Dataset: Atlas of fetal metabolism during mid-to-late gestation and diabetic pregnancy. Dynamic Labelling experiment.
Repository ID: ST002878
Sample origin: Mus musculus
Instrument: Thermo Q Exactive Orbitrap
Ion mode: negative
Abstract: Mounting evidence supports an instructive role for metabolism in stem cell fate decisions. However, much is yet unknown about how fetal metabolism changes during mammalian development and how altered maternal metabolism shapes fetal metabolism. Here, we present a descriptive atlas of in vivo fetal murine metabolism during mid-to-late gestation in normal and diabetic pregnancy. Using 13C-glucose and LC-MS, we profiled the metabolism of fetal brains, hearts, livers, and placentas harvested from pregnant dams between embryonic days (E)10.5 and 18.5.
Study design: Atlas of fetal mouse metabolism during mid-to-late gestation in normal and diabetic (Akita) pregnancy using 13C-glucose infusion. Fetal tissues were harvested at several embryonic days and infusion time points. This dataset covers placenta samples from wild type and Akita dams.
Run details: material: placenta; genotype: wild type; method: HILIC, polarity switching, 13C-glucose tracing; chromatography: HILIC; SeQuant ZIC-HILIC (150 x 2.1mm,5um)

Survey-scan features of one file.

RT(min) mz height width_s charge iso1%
1.05 145.0496 1.6e4 44 - -
1.05 297.8864 1.2e4 34 - -
1.05 229.9175 1.0e4 45 - -
1.05 191.9220 1.0e4 31 - -
1.05 120.9471 8.4e3 38 - -
1.05 215.0546 8.3e3 75 - -
1.05 118.8981 7.3e3 28 - -
1.05 111.9359 6.8e3 28 - -
1.12 352.8604 9.1e4 55 - -
1.12 182.9217 2.6e4 51 - -
1.12 189.9250 2.3e4 48 - -
1.12 74.9604 2.1e4 45 - -
1.12 564.7875 2.1e4 48 - -
1.12 776.7160 1.5e4 48 - -
1.12 76.9574 1.0e4 38 - -
1.12 198.8906 9.1e3 34 - -
1.12 566.7849 8.8e3 31 - -
1.12 140.9320 8.5e3 38 - -
1.12 119.9453 7.3e3 31 - -
1.17 246.0559 7.5e4 44 - -
1.17 458.8243 4.8e4 51 - -
1.17 92.9264 3.2e4 38 - -
1.17 354.8573 3.1e4 48 - -
1.17 295.8893 3.1e4 48 - -
1.17 498.8163 2.7e4 48 - -
1.17 394.8493 2.5e4 48 - -
1.17 401.8531 2.0e4 48 - -
1.17 134.8930 1.6e4 48 - -
1.17 710.7440 1.6e4 41 - -
1.17 604.7800 1.3e4 45 - -
1.17 344.8471 1.2e4 34 - -
1.17 500.8127 1.1e4 41 - -
1.17 240.8804 9.8e3 28 - -
1.17 816.7081 9.8e3 51 - -
1.17 132.8662 9.2e3 51 - -
1.17 306.8522 8.3e3 28 - -
1.17 608.7862 7.4e3 34 - -
1.17 377.1404 7.2e3 27 - -
1.23 286.8892 9.7e4 51 - -
1.23 248.8937 5.5e4 48 - -
1.23 288.8863 3.6e4 51 - -
1.23 248.0528 2.6e4 51 - -
1.23 94.9235 2.5e4 34 - -
1.23 83.9607 2.4e4 44 - -
1.23 118.9501 2.4e4 51 - -
1.23 335.8818 2.0e4 48 - -
1.23 227.0553 1.5e4 41 - -
1.23 220.9171 1.4e4 45 - -
1.23 329.9758 1.2e4 38 - -
1.23 435.9390 1.2e4 41 - -
1.23 85.9577 8.4e3 38 - -
1.23 647.8667 8.3e3 34 - -
1.23 226.0084 8.2e3 28 - -
1.23 223.1074 7.9e3 24 - -
1.23 99.9556 7.8e3 34 - -
1.23 403.8499 7.8e3 34 - -
1.23 200.8878 7.0e3 24 - -
1.23 96.9586 6.9e3 28 - -
1.23 124.0387 6.1e3 21 - -
1.29 224.0114 2.1e4 44 - -
1.29 417.1779 1.3e4 41 - -
1.29 238.8834 1.3e4 38 - -
1.29 410.8183 1.2e4 28 - -
1.29 304.8545 1.1e4 31 - -
1.29 541.9030 8.8e3 34 - -
1.29 150.8879 7.8e3 38 - -
1.29 346.8442 7.6e3 14 - -
1.34 196.0635 3.3e4 48 - -
1.34 369.9678 1.4e4 44 - -
1.34 475.9315 1.0e4 34 - -
1.34 581.8954 8.8e3 31 - -
1.34 412.8159 8.2e3 31 - -
1.34 136.9468 6.9e3 41 - -
1.34 173.1168 6.8e3 44 - -
1.40 125.8987 8.4e3 48 - -
1.40 126.0544 7.3e3 28 - -
1.40 328.1666 6.8e3 28 - -
1.40 198.0766 6.5e3 21 - -
1.57 833.5139 1.9e5 10 - -
1.63 295.2256 1.4e5 27 - -
1.63 305.1777 8.1e4 13 - -
1.68 748.5225 2.1e5 16 - -
1.68 209.1533 2.0e5 19 - -
1.68 213.1480 1.4e5 15 - -
1.68 764.5190 1.3e5 9 - -
1.68 772.5253 1.2e5 9 1 69
1.68 750.5399 9.0e4 15 - -
1.68 774.5387 9.0e4 19 1 55
1.68 742.5360 8.3e4 18 - -
1.68 195.1375 7.2e4 12 - -
1.68 249.1482 7.2e4 25 - -
1.68 183.1374 7.0e4 15 - -
1.73 169.1218 1.0e5 12 - -
1.73 890.5525 9.5e4 12 - -
1.73 199.1324 6.4e4 22 - -
1.77 840.5358 2.0e5 15 1 46
1.77 223.0270 1.5e5 15 - -
1.77 355.1658 1.4e5 12 - -
1.77 211.1327 1.4e5 18 - -
1.77 894.5816 1.4e5 18 1 65
1.77 119.0485 1.4e5 18 - -
1.77 816.5359 1.4e5 15 - -
1.77 298.2736 1.3e5 18 - -
1.77 164.0700 1.1e5 18 - -
1.77 536.5021 1.1e5 12 - -
1.77 239.0586 1.0e5 15 - -
1.77 892.5660 9.6e4 15 - -
1.77 363.2161 9.5e4 9 - -
1.77 200.1276 9.5e4 9 - -
1.77 336.3263 9.5e4 12 - -
1.77 386.1803 6.8e4 21 - -
1.77 826.5568 6.8e4 14 - -
1.77 99.0072 4.2e4 33 - -
1.77 125.0956 3.7e4 43 - -
1.83 616.4684 2.0e5 15 1 38
1.83 156.1013 1.4e5 21 - -
1.83 159.1010 1.2e5 14 - -
1.83 141.0904 9.3e4 14 - -
1.83 210.1485 8.4e4 14 - -
1.83 173.1167 8.2e4 21 - -
1.83 182.1170 7.5e4 15 - -
1.83 84.8411 7.2e4 15 - -
1.83 227.1273 5.4e4 24 - -
1.83 281.1744 5.3e4 21 - -
1.83 267.1593 3.4e4 24 - -
1.83 167.1060 3.2e4 31 - -
1.87 171.1011 1.7e5 18 - -
1.87 228.1592 1.5e5 9 - -
1.87 151.0384 1.1e5 21 - -
1.87 415.1380 7.9e4 21 - -
1.87 165.0177 7.7e4 21 - -
1.87 142.0857 5.0e4 21 - -
1.87 196.1328 4.2e4 18 - -
1.92 568.3592 1.5e5 12 - -
1.92 365.2310 1.3e5 12 - -
1.92 155.0697 1.2e5 15 - -
1.92 183.1011 8.2e4 24 - -
1.92 240.1227 6.8e4 18 - -
1.92 184.1327 6.3e4 24 - -
1.92 127.0748 5.2e4 33 - -
1.92 153.0904 4.0e4 18 - -
1.92 849.6006 3.8e4 24 - -
1.92 215.0911 3.2e4 18 - -
1.97 170.0806 1.6e5 9 - -
1.97 144.9737 1.2e5 15 - -
1.97 157.0854 1.1e5 18 - -
1.97 381.2020 9.8e4 27 - -
1.97 247.1692 9.8e4 24 - -
1.97 149.0592 9.6e4 21 - -
1.97 158.1169 9.3e4 12 - -
1.97 224.0899 8.0e4 18 - -
1.97 482.1175 7.4e4 12 - -
1.97 99.0436 7.3e4 27 - -
1.97 199.0962 6.3e4 15 - -
1.97 101.0229 6.1e4 12 - -
1.97 187.0960 4.8e4 50 - -
1.97 169.0853 3.6e4 40 - -
2.02 271.2267 2.0e5 12 - -
2.02 74.0232 9.8e4 16 - -
2.02 173.0803 9.4e4 9 - -
2.02 347.2209 9.1e4 12 - -
2.02 221.1533 7.9e4 43 - -
2.02 140.0701 5.9e4 50 - -
2.02 226.1072 5.8e4 12 - -
2.02 213.0759 3.9e4 18 - -
2.02 201.0753 3.7e4 21 - -
2.07 277.9234 2.2e5 47 - -
2.07 231.1335 2.1e5 9 - -
2.07 144.0439 1.8e5 16 - -
2.07 156.0650 1.7e5 13 - -
2.07 171.9588 1.6e5 16 - -
2.07 93.0330 1.5e5 19 - -
2.07 188.0338 1.4e5 9 - -
2.07 142.0493 1.4e5 9 - -
2.07 237.9308 1.3e5 26 - -
2.07 451.0878 1.2e5 13 - -
2.07 469.0980 1.2e5 9 - -
2.07 191.1013 1.2e5 9 - -
2.07 152.0700 1.1e5 16 - -
2.07 199.1437 1.1e5 9 - -
2.07 208.0599 1.1e5 9 - -
2.07 185.1167 1.0e5 13 - -
2.07 201.1118 8.9e4 21 - -
2.07 128.0337 8.7e4 13 - -
2.07 148.0422 8.2e4 9 - -
2.07 79.9554 7.2e4 72 - -
2.07 96.9867 6.8e4 16 - -
2.07 143.0333 5.8e4 13 - -
2.07 159.0647 3.4e4 44 - -
2.07 167.0522 2.8e4 70 - -
2.13 312.9128 1.3e5 40 - -
2.13 116.9269 1.2e5 67 - -
2.13 173.9851 1.2e5 10 - -
2.13 343.8947 1.0e5 30 - -
2.13 377.9810 7.5e4 108 - -
2.13 309.1112 6.7e4 10 - -
2.13 417.9735 6.0e4 99 - -
2.13 194.9044 5.0e4 27 - -
2.13 589.9087 4.0e4 31 - -
2.13 148.0500 3.3e4 77 - -
